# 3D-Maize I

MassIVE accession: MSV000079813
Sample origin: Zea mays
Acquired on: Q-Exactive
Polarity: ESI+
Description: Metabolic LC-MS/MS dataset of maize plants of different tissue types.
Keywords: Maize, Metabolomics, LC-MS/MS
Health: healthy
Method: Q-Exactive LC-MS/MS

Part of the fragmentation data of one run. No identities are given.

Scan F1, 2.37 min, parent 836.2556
123.0442 3.2
137.0473 3.6
138.0555 2.0
153.0546 4.8
166.0499 100.0
167.0534 8.6
181.0369 10.4
194.0449 32.2
195.0500 5.1
196.0605 56.3
197.0639 8.0
208.0605 2.5
224.0553 77.7
225.0599 11.6
226.0711 19.9
227.0749 2.4
242.0658 12.9
256.0816 4.0

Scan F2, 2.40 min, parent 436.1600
137.0472 7.1
153.0545 9.4
154.0581 2.1
164.0342 2.9
181.0369 16.5
182.0404 3.5
196.0604 100.0
197.0638 25.9
198.0653 3.8
224.0552 19.7
225.0612 11.4
226.0653 2.5
238.0705 2.2
256.0813 3.8

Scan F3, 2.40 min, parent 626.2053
95.0119 7.4
96.0189 9.5
97.0277 8.1
113.0213 11.2
125.0226 6.5
127.0386 7.0
128.0445 8.1
141.0523 8.3
157.0492 9.9
158.0551 6.9
166.0499 9.1
169.0471 19.1
185.0420 31.4
186.0521 9.1
194.0448 5.7
196.0604 4.9
216.0270 4.8
231.0475 29.4
285.0866 16.3
379.0872 100.0
380.0911 26.3
410.1057 15.8

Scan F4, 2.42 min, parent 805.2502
95.0495 2.3
110.0604 2.1
122.0602 2.8
123.0442 4.5
137.0472 4.5
138.0552 2.8
153.0545 6.0
166.0498 100.0
167.0533 8.7
181.0368 11.0
194.0448 22.9
195.0503 3.9
196.0603 69.1
197.0637 7.3
224.0552 15.6
225.0622 6.3
226.0707 8.3
256.0813 3.9

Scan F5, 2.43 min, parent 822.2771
137.0471 3.5
153.0545 6.7
164.0341 2.2
166.0499 32.5
167.0535 3.1
168.0656 2.0
181.0369 13.5
194.0448 10.4
196.0603 100.0
197.0637 10.4
224.0552 35.6
225.0618 11.5
226.0707 6.3
238.0707 3.1
256.0813 23.0
257.0849 3.0

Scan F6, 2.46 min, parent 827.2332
95.0108 10.5
96.0187 12.3
97.0265 12.1
113.0212 14.1
125.0211 11.0
127.0368 10.4
128.0446 11.7
141.0522 12.8
157.0472 16.6
158.0549 8.0
169.0471 21.9
185.0421 31.8
186.0497 12.8
230.0421 12.5
231.0473 29.5
246.0371 24.7
260.0527 7.9
379.0873 39.7
380.0910 8.9
409.0977 100.0
410.1027 28.5
440.1162 28.8

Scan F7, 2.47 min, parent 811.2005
95.0108 6.9
96.0187 7.9
97.0265 7.8
113.0212 10.0
125.0211 7.2
127.0385 6.8
128.0446 8.1
141.0524 7.8
157.0472 8.6
158.0550 5.4
169.0471 15.9
185.0421 29.9
186.0494 7.8
213.0370 14.6
230.0461 4.9
231.0474 30.8
259.0423 7.6
379.0873 100.0
380.0912 20.7
408.0890 4.2
410.1052 13.5
424.0846 10.2

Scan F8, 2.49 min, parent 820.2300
110.0605 2.2
127.0391 2.7
166.0500 29.7
167.0538 2.8
194.0448 100.0
195.0484 10.6
196.0609 11.8
212.0554 21.1
213.0618 2.4
224.0588 4.0

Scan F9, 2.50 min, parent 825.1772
166.0500 7.1
169.0471 13.9
185.0424 9.3
194.0479 9.5
213.0369 100.0
214.0407 8.1
216.0301 5.2
231.0478 31.6
259.0424 48.4
260.0510 5.2
276.0402 3.6
296.0614 8.5
379.0870 10.3
407.0836 8.8
409.0986 17.7
410.1116 4.2
424.0327 3.6
424.0852 87.6
425.0891 16.0
425.1842 4.2
426.1033 4.0
440.1245 4.1

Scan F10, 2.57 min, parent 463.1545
109.0288 4.0
124.0395 8.7
127.0406 4.7
137.0472 6.7
150.0551 4.0
153.0545 8.2
163.0264 8.9
164.0338 4.2
178.0498 10.0
179.0577 6.3
181.0368 15.3
195.0524 3.3
196.0604 100.0
197.0638 13.8
224.0552 23.4
225.0622 9.9
238.0708 12.0
256.0817 5.8
268.0814 8.0
303.0499 6.7
313.0700 5.7
343.0813 4.9

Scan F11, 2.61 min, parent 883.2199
141.0541 12.4
153.0175 4.7
155.0334 3.9
156.0412 3.8
166.0512 7.5
169.0471 97.0
170.0521 4.0
185.0422 15.8
197.0449 9.0
213.0399 19.2
214.0477 9.4
230.0450 6.8
246.0413 44.9
247.0432 3.0
251.0738 3.0
259.0468 14.1
260.0543 4.8
407.0835 17.5
437.0930 100.0
438.0970 30.2
439.2016 3.7
468.1120 18.3

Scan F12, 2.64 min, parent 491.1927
85.0289 9.4
97.0300 6.7
109.0287 11.5
127.0392 14.0
137.0489 6.1
153.0548 6.7
155.1201 9.8
166.0499 86.9
167.0533 8.6
181.0368 11.9
194.0447 20.4
195.0520 7.7
196.0603 100.0
197.0635 10.9
208.0602 11.1
224.0555 19.1
225.0626 24.5
226.0699 6.3
238.0707 10.9
256.0814 7.1
265.0855 21.0
415.1107 7.3

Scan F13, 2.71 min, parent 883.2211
111.0058 4.1
125.0210 3.7
141.0523 13.2
153.0153 3.6
155.0312 7.2
156.0394 5.5
169.0471 100.0
170.0505 6.7
185.0421 20.9
197.0421 6.4
213.0368 16.6
214.0444 8.1
230.0424 7.9
246.0371 41.9
247.0407 5.1
259.0422 12.9
260.0532 5.5
407.0820 20.9
408.0859 4.0
437.0926 88.8
438.0970 25.8
468.1107 14.4

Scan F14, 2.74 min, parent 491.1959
85.0298 8.6
97.0299 6.8
109.0288 13.0
123.0458 6.0
127.0392 19.0
155.1199 7.5
166.0499 100.0
167.0559 9.6
181.0394 9.3
194.0448 20.4
195.0524 8.9
196.0604 82.7
197.0637 9.9
208.0639 17.4
224.0588 20.5
225.0632 21.5
226.0706 9.9
238.0710 14.3
256.0861 7.2
265.0862 14.3
303.0556 6.3
415.1199 8.3

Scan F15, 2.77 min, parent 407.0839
95.0118 3.4
111.0066 3.6
123.1188 3.5
141.0523 10.2
141.0925 3.7
153.0192 3.9
156.0414 3.4
166.0523 4.8
169.0473 100.0
170.0533 6.8
181.1225 8.4
183.1409 5.2
185.0420 11.8
197.0451 7.3
200.0143 6.7
209.1172 5.4
211.1328 6.2
215.0372 33.9
216.0299 4.7
245.1198 5.7
247.1364 3.8
407.0887 3.9

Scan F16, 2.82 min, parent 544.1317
81.0345 5.9
85.0296 3.1
95.0506 6.2
97.0300 9.8
109.0300 7.8
122.0615 2.1
123.0457 2.2
127.0391 15.8
139.0041 2.2
145.0510 2.3
149.0488 3.1
157.0147 2.8
165.0437 5.1
166.0499 100.0
167.0533 11.0
173.1344 2.0
177.0569 2.7
178.0519 2.3
194.0480 14.9
195.0541 3.2
208.0611 11.8
447.3505 2.9

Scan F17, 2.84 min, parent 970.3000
97.0292 4.3
109.0297 2.9
125.0611 4.4
127.0403 2.4
151.0390 100.0
152.0424 9.3
166.0500 17.8
169.0494 25.6
181.0496 57.3
182.0550 4.3
194.0481 5.8
199.0630 6.5
207.0688 7.4
208.0644 6.3
295.0868 12.5
313.0917 24.6
314.0994 2.2
325.0947 3.5
343.1091 5.9

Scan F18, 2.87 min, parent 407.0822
85.0300 4.5
95.0113 3.2
111.0060 2.8
121.1025 2.2
123.1186 6.3
125.0228 5.0
127.0405 4.2
141.0523 14.9
155.0336 4.4
165.1295 4.3
166.0528 4.2
169.0471 100.0
170.0529 6.7
181.1232 6.7
183.1407 7.4
185.0423 12.7
197.0447 4.5
209.1204 4.3
211.1358 5.3
216.0305 4.3
245.1158 8.4
247.1364 5.6

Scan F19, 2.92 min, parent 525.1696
81.0348 4.5
81.0714 5.9
85.0298 3.8
97.0301 4.7
109.0302 4.7
111.0454 2.1
121.0297 2.0
125.0616 4.4
127.0392 6.8
151.0390 100.0
152.0430 13.9
152.0706 42.7
169.0497 17.9
170.0833 2.1
177.0547 7.8
178.0511 2.1
194.0450 14.8
207.0670 2.1
295.0815 11.1
313.0967 6.7
363.1840 2.2

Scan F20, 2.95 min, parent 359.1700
95.0866 1.6
105.0714 3.0
119.0871 2.6
123.1180 1.5
151.0773 2.9
175.1481 5.9
177.0558 2.0
203.1458 2.6
214.0531 7.8
215.1288 11.0
221.1537 10.6
239.1663 1.5
256.2281 1.9
287.1465 70.6
288.0872 5.4
288.1495 12.0
359.1676 100.0

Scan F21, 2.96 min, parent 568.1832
85.0296 4.7
93.0348 4.9
106.0429 12.6
121.0650 16.8
127.0407 8.8
131.0509 9.3
148.0538 14.5
149.0599 44.5
151.0411 10.2
153.0927 8.5
162.0332 9.4
166.0522 11.5
167.0712 8.2
177.0547 49.1
181.0499 36.3
181.0885 23.1
191.0732 30.4
209.0808 91.8
210.0877 10.9
223.0437 7.5
237.0757 100.0
238.0828 11.7

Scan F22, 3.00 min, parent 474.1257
81.0348 6.1
85.0298 7.8
99.0456 5.3
102.0917 9.2
109.0300 12.4
127.0407 15.5
137.0487 9.2
145.0513 5.1
153.0567 11.7
163.0264 16.7
164.0354 5.8
166.0522 7.9
179.0575 13.3
181.0394 18.9
195.0554 7.5
196.0604 100.0
197.0639 12.4
224.0556 12.2
225.0660 7.1
231.1383 9.4
238.0714 16.1
249.1490 9.4

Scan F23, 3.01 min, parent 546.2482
76.0222 40.1
84.0458 6.2
116.0167 9.2
119.0871 11.9
130.0517 6.5
133.1015 7.0
144.0114 10.7
151.0754 17.0
162.0219 54.5
165.0913 7.8
175.1481 32.0
177.0546 13.5
179.0485 100.0
180.0541 6.7
203.1462 8.5
221.1536 69.3
222.1573 10.0
233.0591 20.6
239.1640 13.2
308.0906 25.1
399.1944 6.8
546.2495 10.2

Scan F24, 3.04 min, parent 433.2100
81.0712 4.5
83.0505 8.4
111.0444 15.8
127.0406 5.2
155.0702 100.0
156.0759 10.2
166.0499 47.7
167.0554 5.4
167.0725 5.3
173.0835 21.8
181.0508 3.6
194.0478 9.5
196.0605 23.2
208.0637 6.2
209.1567 6.9
217.1071 17.8
224.0589 4.9
235.1351 3.9
271.1353 9.1
273.1150 5.3
389.1805 9.0
433.2097 32.5

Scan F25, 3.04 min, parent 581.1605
95.0507 2.1
110.0603 8.0
122.0602 4.2
123.0443 2.6
127.0391 4.7
138.0550 29.7
139.0391 2.1
139.0604 2.3
166.0499 100.0
167.0535 10.5
194.0478 10.2

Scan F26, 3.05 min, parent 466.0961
79.0160 14.0
85.0298 9.0
105.0198 6.4
109.0292 4.7
119.0122 10.0
123.1170 13.0
124.0133 29.9
125.0225 8.9
127.0407 8.6
147.1186 9.6
151.0386 8.8
165.1298 7.5
169.0496 8.4
179.0342 7.2
195.0294 6.2
197.0420 100.0
198.0471 5.0
225.0367 14.7
241.0358 8.2
305.1418 14.8
435.0768 40.2
436.0803 12.5

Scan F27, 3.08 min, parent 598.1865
95.0505 2.3
109.0298 2.1
110.0603 3.9
122.0615 2.5
123.0459 3.2
127.0407 6.9
138.0550 17.5
145.0501 3.9
166.0499 100.0
167.0535 9.6
177.0567 2.4
194.0447 18.9
195.0515 2.5
208.0641 2.4

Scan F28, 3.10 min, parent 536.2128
85.0298 3.0
106.0428 3.7
121.0664 8.6
127.0392 5.4
131.0511 5.8
145.0303 3.5
148.0521 11.2
149.0599 22.2
151.0390 9.4
153.0930 3.2
162.0337 7.9
163.0777 6.6
177.0546 24.5
181.0865 5.8
191.0703 25.0
192.0775 3.1
209.0808 16.8
237.0414 3.2
237.0757 100.0
238.0799 18.7
302.1024 12.8
330.0974 5.3

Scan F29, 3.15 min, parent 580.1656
81.0341 5.2
85.0296 3.1
109.0299 3.1
119.0496 6.6
127.0389 4.8
138.0551 8.0
145.0285 22.0
147.0441 10.2
166.0498 25.7
175.0390 41.6
176.0452 3.3
177.0328 3.1
177.0546 97.9
178.0585 11.0
194.0476 14.2
207.0652 100.0
208.0688 11.9
224.0548 4.5
321.0967 7.6
339.1137 4.4
351.1144 5.1
369.1265 3.5

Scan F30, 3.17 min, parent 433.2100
83.0504 7.5
109.0300 7.3
111.0458 15.4
127.0410 6.9
129.0563 6.1
155.0703 100.0
156.0739 11.0
166.0522 36.1
173.0813 23.2
194.0454 9.4
196.0633 15.4
197.0419 13.8
208.0643 7.1
209.1568 8.5
217.1109 17.2
235.1731 6.1
237.1516 7.0
255.1627 6.3
271.1348 7.7
273.1144 8.1
389.1878 9.1
433.2101 37.6

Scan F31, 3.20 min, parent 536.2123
85.0299 5.4
103.0557 4.9
109.0298 4.4
121.0664 6.5
127.0407 8.1
131.0510 6.0
145.0514 4.8
147.0459 5.9
148.0539 11.5
149.0597 17.9
151.0390 45.6
162.0336 6.2
163.0777 9.0
169.0514 6.7
177.0573 22.2
181.0522 7.4
181.0885 4.4
191.0701 25.4
209.0816 8.7
237.0756 100.0
238.0847 18.3
302.1065 4.4

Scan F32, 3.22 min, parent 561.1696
103.0404 7.9
127.0407 11.0
141.0541 27.5
145.0512 7.5
147.0655 31.3
169.0472 100.0
170.0530 8.3
192.0660 34.3
193.0694 6.2
234.0737 38.7
235.0799 6.2
249.1009 6.5
292.1164 10.4
308.1096 8.7
309.1219 6.2
320.1102 21.7
336.1052 49.9
337.1102 17.7
354.1153 11.2
382.1098 9.5
530.1509 46.9
531.1551 18.8

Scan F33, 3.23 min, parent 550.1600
81.0349 2.5
85.0299 2.2
109.0301 2.8
127.0408 2.6
145.0284 22.7
146.0336 2.4
161.0600 5.7
163.0390 18.6
164.0448 2.5
177.0546 100.0
178.0582 11.2
194.0449 12.0
301.1123 2.2
321.0971 5.5
339.1148 3.1

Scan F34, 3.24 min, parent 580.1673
85.0300 3.5
91.0557 3.3
109.0302 3.7
119.0494 7.3
127.0407 3.5
145.0285 7.2
147.0461 9.6
163.0393 5.5
166.0502 6.8
175.0416 34.2
176.0450 3.8
177.0573 25.5
178.0607 3.3
194.0448 13.2
207.0652 100.0
208.0686 12.5
314.2728 2.5
329.0903 3.0
332.2791 5.9
351.1138 4.2
369.1250 3.8

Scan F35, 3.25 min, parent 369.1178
81.0346 2.8
85.0298 2.1
91.0555 2.5
97.0293 2.5
109.0293 3.8
119.0495 10.1
121.1032 2.1
123.1181 4.4
127.0409 5.4
137.0614 5.7
147.0441 11.2
161.0617 2.8
167.0723 4.8
175.0416 51.7
176.0449 7.4
177.0568 4.8
181.0517 2.2
202.1103 2.2
207.0652 100.0
208.0690 14.3
291.1053 5.0
351.1165 6.3

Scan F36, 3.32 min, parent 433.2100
83.0498 8.7
101.0611 2.9
111.0456 13.7
127.0409 6.2
129.0562 6.2
155.0703 100.0
156.0758 9.3
166.0497 27.5
173.0808 22.5
185.0421 15.4
191.1463 6.7
194.0477 6.5
196.0604 14.1
208.0614 3.9
209.1532 10.3
217.0887 3.1
217.1102 15.4
237.1495 8.9
255.1637 6.4
271.1306 10.8
273.1505 5.1
389.1817 12.1

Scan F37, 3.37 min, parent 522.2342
81.0710 2.5
85.0298 3.0
95.0867 2.7
97.0296 3.1
121.0664 6.1
127.0406 5.5
131.0501 3.6
133.0667 5.5
133.1025 3.2
137.0610 2.5
148.0537 10.0
149.0618 15.8
162.0333 6.4
163.0769 5.7
177.0548 17.1
181.0858 10.1
191.0732 23.6
192.0773 3.0
193.0859 19.0
209.0840 12.7
237.0755 100.0
238.0831 13.1

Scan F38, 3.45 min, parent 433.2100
81.0712 5.6
83.0505 6.9
85.0298 6.3
109.0299 6.2
111.0444 13.5
123.1184 6.7
127.0407 7.5
127.0768 7.0
149.1344 5.6
155.0702 100.0
156.0759 10.9
166.0498 19.8
173.0833 23.6
194.0478 5.5
196.0632 5.9
209.1539 8.7
217.1066 12.0
237.1522 6.1
255.1639 7.7
273.1511 5.4
389.1804 8.8
433.2082 37.5

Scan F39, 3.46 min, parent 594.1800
81.0349 2.2
85.0297 3.0
109.0300 2.5
119.0493 8.6
127.0407 2.6
147.0440 10.6
175.0416 41.2
176.0448 4.0
177.0549 4.4
207.0385 3.3
207.0652 100.0
208.0687 13.1
329.0901 2.3
351.1069 5.6

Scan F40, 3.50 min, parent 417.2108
81.0712 2.6
87.0450 4.3
93.0710 2.1
107.0870 2.6
109.1022 2.0
121.1026 2.2
133.1027 2.0
135.1180 2.5
166.0497 22.5
167.0560 9.7
167.0719 2.0
172.0980 1.9
177.0573 2.5
181.0513 2.9
194.0468 2.9
202.1102 2.6
273.1671 42.7
274.1750 6.4
345.1484 4.8
345.1882 87.4
346.1931 16.6
417.2091 100.0

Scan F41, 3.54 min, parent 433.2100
83.0505 5.5
85.0299 6.5
97.0299 6.9
105.0200 6.2
109.0301 5.1
111.0458 12.4
123.1187 5.2
127.0392 10.3
129.0558 4.2
145.0507 4.1
149.1342 5.0
155.0703 100.0
156.0758 9.4
166.0502 19.5
173.0812 20.4
196.0638 5.9
209.1562 5.4
217.1070 19.1
237.1517 4.4
273.1465 7.9
389.1813 8.4
433.2082 43.0

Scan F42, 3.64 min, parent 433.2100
83.0505 4.9
85.0298 6.5
97.0297 3.9
105.0200 4.8
109.0293 2.9
111.0444 16.4
119.0866 2.1
123.1186 5.4
127.0392 7.2
127.0773 3.9
129.0561 3.6
145.0512 4.2
155.0703 100.0
156.0761 7.4
166.0502 10.4
173.0807 20.4
194.0466 2.3
196.0634 4.5
217.1072 11.1
273.1515 4.4
389.1877 6.9
433.2070 34.4

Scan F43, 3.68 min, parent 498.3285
81.0350 3.2
81.0712 3.0
102.0164 2.8
103.0762 11.6
127.0404 5.4
131.0703 100.0
132.0751 3.9
167.8289 3.4
171.1186 5.2
173.0989 3.3
189.1140 6.0
202.1096 4.9
217.1251 12.9
251.1676 3.8
265.9199 3.6
306.7587 3.6
426.2197 3.6
447.3568 5.0

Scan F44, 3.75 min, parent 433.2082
81.0713 5.3
83.0497 8.1
85.0298 4.4
97.0295 2.4
99.0454 3.6
111.0456 13.6
123.1188 4.3
127.0405 2.3
127.0771 5.7
129.0560 2.3
155.0704 100.0
156.0758 9.3
166.0520 6.0
173.0811 20.3
174.0857 2.2
202.1090 2.0
217.1104 14.2
389.1889 7.8
433.2072 35.2

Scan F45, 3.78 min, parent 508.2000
105.0714 7.0
107.0501 2.3
123.1177 2.2
127.0404 2.1
133.0665 11.8
137.0616 5.5
150.0691 2.0
165.0914 10.4
193.0343 2.2
193.0860 100.0
194.0894 13.7
225.1517 4.0

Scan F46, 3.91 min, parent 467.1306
81.0710 100.0
95.0870 52.3
123.1179 81.0
131.0858 47.6
169.1027 46.2
231.1689 51.2
309.9792 45.1
342.1881 47.3
364.4000 44.8

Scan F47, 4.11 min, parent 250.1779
81.0710 53.0
86.0612 68.3
93.0715 56.2
95.0868 74.4
107.0867 51.4
109.1021 52.0
111.0453 74.0
121.1023 78.9
123.0825 68.3
133.1030 84.0
135.0814 52.9
147.0456 65.1
159.1186 67.9
171.1145 69.7
173.0830 100.0
177.0920 61.9
187.1509 75.7
205.1232 61.0
205.1610 67.4
217.1096 85.1
233.0840 55.6
233.1555 81.5

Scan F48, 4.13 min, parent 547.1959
91.0556 3.4
93.0707 2.6
107.0504 3.6
119.0509 9.7
124.1133 2.8
147.0461 100.0
148.0496 7.9
167.0722 7.7
170.1563 8.3
229.0884 3.0
231.1042 6.2
263.1094 2.3
291.1057 3.5
323.1304 2.6
351.1285 7.1
352.1303 2.7
353.1070 2.4
368.1323 7.6
383.1488 35.7
384.1516 13.1
425.3094 2.7
535.3479 2.3

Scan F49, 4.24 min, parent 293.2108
81.0713 14.0
83.0870 10.2
87.0456 10.0
91.0557 11.0
93.0703 13.4
95.0861 18.8
97.1027 8.3
99.0809 24.1
107.0859 14.2
109.1015 13.2
113.0602 12.1
119.0858 10.5
125.0978 8.8
133.1028 8.1
137.0979 8.8
151.1118 100.0
152.1174 11.2
155.1086 8.5
165.1298 9.4
177.1274 13.2
275.2004 25.8
277.2163 28.6

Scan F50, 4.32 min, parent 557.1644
109.0295 2.3
127.0406 2.0
145.0304 23.0
169.0495 14.6
177.0546 100.0
178.0580 12.3

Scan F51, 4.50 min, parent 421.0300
140.0261 5.1
142.0233 1.4
156.0211 3.3
203.0343 1.3
221.9985 1.5
229.0759 1.6
230.0862 1.8
253.0529 4.6
255.0501 1.4
257.0708 1.9
258.0785 3.6
265.0535 4.2
266.0588 1.1
267.0480 1.1
277.0527 1.6
281.0363 2.0
286.0732 1.1
293.0475 3.5
294.0512 1.2
339.0533 1.4
403.0232 2.7
421.0256 100.0

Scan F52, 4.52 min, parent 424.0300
142.0232 9.6
158.0179 4.7
202.0531 2.6
223.9985 3.0
229.0800 2.6
230.0853 3.5
254.1423 2.3
255.0497 9.0
256.0568 3.3
257.0722 4.7
258.0782 6.1
259.0854 2.8
267.0489 7.7
268.0558 3.6
279.0542 2.9
283.0383 3.6
286.0766 2.4
295.0502 6.0
296.0531 3.9
341.0562 2.7
405.0208 5.0
424.0256 100.0

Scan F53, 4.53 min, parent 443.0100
123.1186 0.6
133.0670 2.2
178.0275 1.2
242.9772 2.3
243.9823 1.4
328.1203 0.9
425.0050 2.0
426.0069 0.5
427.0001 0.6
443.0074 100.0

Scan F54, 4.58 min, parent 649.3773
167.8896 3.4
177.0574 4.2
388.0496 3.7
505.3350 55.7
506.3497 16.6
577.3558 50.1
578.3699 15.5
602.1000 4.0
649.3760 100.0

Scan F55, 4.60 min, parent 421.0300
140.0261 5.6
142.0252 1.2
156.0210 2.8
203.0368 1.1
221.9989 1.4
229.0770 1.8
230.0856 1.5
237.0502 1.0
253.0532 5.1
255.0504 1.4
257.0711 2.0
258.0781 3.7
265.0535 3.8
267.0519 1.1
277.0576 1.8
281.0363 1.9
286.0780 0.9
293.0472 3.8
321.0488 1.0
339.0595 1.2
403.0136 3.2
421.0255 100.0

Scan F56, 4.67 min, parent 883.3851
142.9221 2.3
147.0356 2.2
147.0461 11.9
153.1363 2.3
184.1368 2.1
353.0793 2.9
453.1890 100.0
454.1925 25.6
455.2042 2.8

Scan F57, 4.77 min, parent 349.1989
81.0710 11.5
95.0869 9.5
105.0347 7.7
137.0617 7.6
173.1188 11.3
277.1817 5.6
319.1032 6.7
349.1985 100.0

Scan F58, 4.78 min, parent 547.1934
105.0713 13.3
107.0508 13.4
111.0057 3.0
119.0508 5.7
133.0649 26.7
141.0334 3.6
147.0460 100.0
148.0495 15.4
161.0619 51.9
162.0648 4.5
167.0728 13.6
193.0892 15.3
225.1046 3.0
233.0652 3.8
292.1116 3.4
316.2467 3.7
351.1263 4.6
368.1284 4.8
383.1550 24.2
489.8978 3.7
515.1785 5.5
516.1830 3.7

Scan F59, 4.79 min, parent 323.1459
105.0715 6.7
109.1028 5.1
119.0504 7.0
123.1183 5.2
131.0504 7.5
133.0661 7.8
147.0441 100.0
149.0612 5.1
155.0714 4.8
161.0620 16.8
173.0824 4.4
177.0566 7.8
217.1097 12.9
235.0781 7.0
247.0781 7.9
251.1293 22.5
263.0729 6.3
265.0883 5.8
277.0898 18.3
277.1821 4.8
291.0753 4.7
291.1061 19.0

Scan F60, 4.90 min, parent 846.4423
91.0548 2.1
107.0859 4.4
111.0443 2.1
119.0857 100.0
120.0891 10.1
129.0551 3.8
135.0805 29.0
136.0856 2.3
147.0657 2.4
281.1382 4.9
415.2114 15.7
416.2144 3.3
